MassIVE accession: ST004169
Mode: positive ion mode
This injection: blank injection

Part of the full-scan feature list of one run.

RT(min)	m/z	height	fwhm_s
24.41	153.9701	1.4e4	53
24.41	87.0922	1.1e4	27
24.44	84.0813	8.5e4	66
24.44	167.9858	2.6e4	104
24.44	227.1275	1.2e4	33
24.44	250.0506	1.2e4	22
24.47	445.1219	2.5e4	27
24.47	476.3053	1.3e4	12
24.47	201.1232	1.2e4	23
24.50	84.0579	4.0e4	100
24.50	89.0602	1.6e4	233
24.50	182.0177	1.4e4	39
24.50	241.0941	1.3e4	28
24.50	204.0515	1.0e4	19
24.50	105.0743	9.9e3	39
24.50	159.1208	8.8e3	15
24.53	196.1178	1.5e4	102
24.53	240.1801	8.9e3	15
24.53	330.2024	8.7e3	12
24.57	388.2533	2.7e4	61
24.57	228.2319	1.7e4	26
24.57	119.0857	1.2e4	67
24.57	187.2248	1.1e4	17
24.57	182.0810	1.1e4	39
24.60	242.2839	4.0e4	43
24.60	140.0816	3.5e4	17
24.60	139.1116	1.2e4	59
24.60	231.1430	1.1e4	20
24.60	213.0937	1.0e4	14
24.60	276.1438	1.0e4	15
24.63	165.9858	2.2e4	59
24.63	115.0755	1.9e4	14
24.63	153.0770	1.1e4	14
24.63	150.1276	1.1e4	14
24.63	93.0452	9.5e3	16
24.67	250.9874	2.4e4	43
24.67	196.0007	2.1e4	139
24.67	99.0808	1.3e4	35
24.67	126.0775	1.2e4	78
24.70	182.0923	1.1e4	18
24.70	134.1175	8.8e3	10
24.70	269.2108	7.8e3	10
24.73	344.2272	2.3e4	74
24.73	199.1075	1.3e4	39
24.73	316.1748	1.1e4	27
24.73	151.9701	8.7e3	10
24.77	229.1989	1.4e4	86
24.80	365.2063	1.4e4	69
24.80	173.9815	1.3e4	20
24.80	166.9659	1.3e4	51
24.80	91.0547	1.2e4	21
24.80	221.0739	1.0e4	14
24.80	261.1303	9.8e3	15
24.80	204.0515	8.5e3	10
24.83	230.2476	2.1e4	90
24.83	190.0502	1.4e4	25
24.83	185.1171	1.2e4	12
24.83	260.1489	1.1e4	19
24.83	170.1538	1.1e4	43
24.83	144.0655	9.5e3	28
24.86	147.1127	1.1e4	31
24.86	476.3055	1.1e4	28
24.90	140.0816	3.7e4	18
24.90	152.0997	1.7e4	62
24.90	150.0773	1.6e4	80
24.90	218.1021	1.2e4	18
24.90	182.9790	1.2e4	19
24.90	159.1572	1.1e4	33
24.93	107.0705	1.5e4	35
24.93	288.1799	1.2e4	10
24.93	163.0864	1.2e4	25
24.93	189.1132	1.0e4	12
24.93	149.0841	8.6e3	8
24.96	215.1024	1.9e4	37
24.96	192.1018	1.5e4	33
24.96	302.1958	1.4e4	49
24.96	87.0922	1.4e4	68
24.96	97.0652	1.2e4	15
24.96	168.0655	9.2e3	28
24.99	238.1799	1.2e4	30
24.99	165.9822	9.9e3	27
25.03	231.1588	1.6e4	66
25.03	368.0626	1.5e4	33
25.03	274.2735	1.5e4	22
25.03	82.0423	1.3e4	96
25.03	226.0549	1.2e4	44
25.03	384.1057	1.1e4	31
25.03	216.1592	1.0e4	33
25.03	95.0859	9.3e3	17
25.03	125.0346	8.5e3	16
25.06	83.0634	2.6e4	23
25.06	339.3445	1.2e4	20
25.06	173.1284	1.1e4	16
25.06	132.0807	1.1e4	53
25.09	206.1397	1.5e4	102
25.09	98.0604	1.0e4	14
25.12	243.0816	1.3e4	55
25.12	336.0952	9.9e3	12
25.12	248.1636	8.0e3	10
25.16	250.0507	1.2e4	47
25.16	184.1081	9.5e3	14
25.22	210.0163	2.1e4	96
25.22	359.1356	1.5e4	251
25.22	182.0177	1.3e4	37
25.22	380.1728	1.2e4	19
25.22	209.1029	1.1e4	16
25.22	144.0807	8.9e3	20
25.25	256.1540	1.2e4	35
25.25	151.0324	1.2e4	23
25.25	212.1278	1.1e4	37
25.25	145.0719	9.9e3	10
25.25	182.0810	8.6e3	20
25.29	217.0830	2.0e4	145
25.29	95.0859	1.4e4	12
25.29	227.1751	1.1e4	29
25.32	401.2472	1.8e4	27
25.32	81.0469	1.6e4	16
25.32	241.0941	1.5e4	70
25.32	212.1053	1.2e4	80
25.32	165.0909	1.2e4	21
25.32	168.0766	9.8e3	17
25.32	330.2028	9.3e3	20
25.35	213.1480	1.0e4	17
25.39	168.0688	8.3e4	16
25.39	225.1343	1.9e4	180
25.39	284.2945	1.3e4	15
25.39	190.0504	1.1e4	21
25.39	709.5133	1.0e4	11
25.39	158.0963	9.3e3	15
25.42	288.1801	1.6e4	92
25.42	182.0221	1.1e4	23
25.42	124.0970	1.0e4	41
25.45	99.0920	2.1e4	170
25.45	153.0769	1.3e4	53
25.45	178.0860	1.2e4	19
25.48	274.2736	2.0e4	94
25.48	251.1539	1.5e4	16
25.48	70.0658	1.2e4	31
25.48	201.1232	1.2e4	25
25.48	137.0457	1.1e4	17
25.48	203.0813	1.1e4	39
25.48	166.1226	1.1e4	14
25.48	140.0453	1.0e4	17
25.48	125.0346	9.9e3	33
25.48	162.1486	9.8e3	14
25.51	228.0706	1.8e4	146
25.51	150.0773	1.5e4	27
25.51	182.1539	1.2e4	35
25.51	208.0148	1.1e4	21
25.51	138.1025	1.1e4	15
25.55	124.0524	1.9e4	100
25.55	182.0923	1.1e4	29
25.58	272.1490	1.6e4	147
25.58	99.0808	1.2e4	33
25.58	197.1646	1.2e4	17
25.58	304.1748	1.1e4	37
25.61	194.1287	1.1e4	10
25.61	261.1594	1.0e4	12
25.61	224.1278	8.4e3	17
25.64	91.0587	1.6e4	82
25.64	225.0867	1.6e4	77
25.64	171.1015	1.5e4	41
25.64	107.0607	1.5e4	131
25.64	150.0660	1.3e4	20
25.64	202.1435	1.3e4	110
25.64	330.2027	1.2e4	28
25.64	118.0500	1.1e4	17
25.64	267.1586	1.0e4	19
25.67	283.2819	1.4e4	15
25.67	163.1228	1.2e4	29
25.67	91.0546	1.2e4	17
25.70	103.1233	1.4e4	37
25.70	313.0787	1.2e4	22
25.74	155.0475	1.6e4	14
25.74	196.0966	1.0e4	20
25.74	144.0806	9.5e3	22
25.74	222.1123	9.5e3	14
25.74	154.0609	8.7e3	22
25.77	206.0246	1.5e4	31
25.77	330.2632	1.3e4	14
25.77	164.0818	1.1e4	26
25.77	210.1486	1.1e4	18
25.77	96.0576	1.1e4	22
25.77	380.1728	9.5e3	20
25.77	271.1656	8.6e3	14
25.80	170.0924	1.5e4	22
25.80	238.1800	1.4e4	29
25.80	260.1488	1.3e4	39
25.80	165.9833	1.1e4	31
25.80	225.1231	1.1e4	18
25.80	133.1009	1.1e4	22
25.84	119.0605	1.3e4	42
25.87	140.0705	1.8e4	155
25.87	197.1280	1.3e4	55
25.87	173.0919	1.1e4	24
25.87	296.2580	9.3e3	30
25.87	262.1431	9.1e3	12
25.91	388.2531	1.5e4	24
25.91	94.0625	1.3e4	90
25.91	227.1274	1.3e4	37
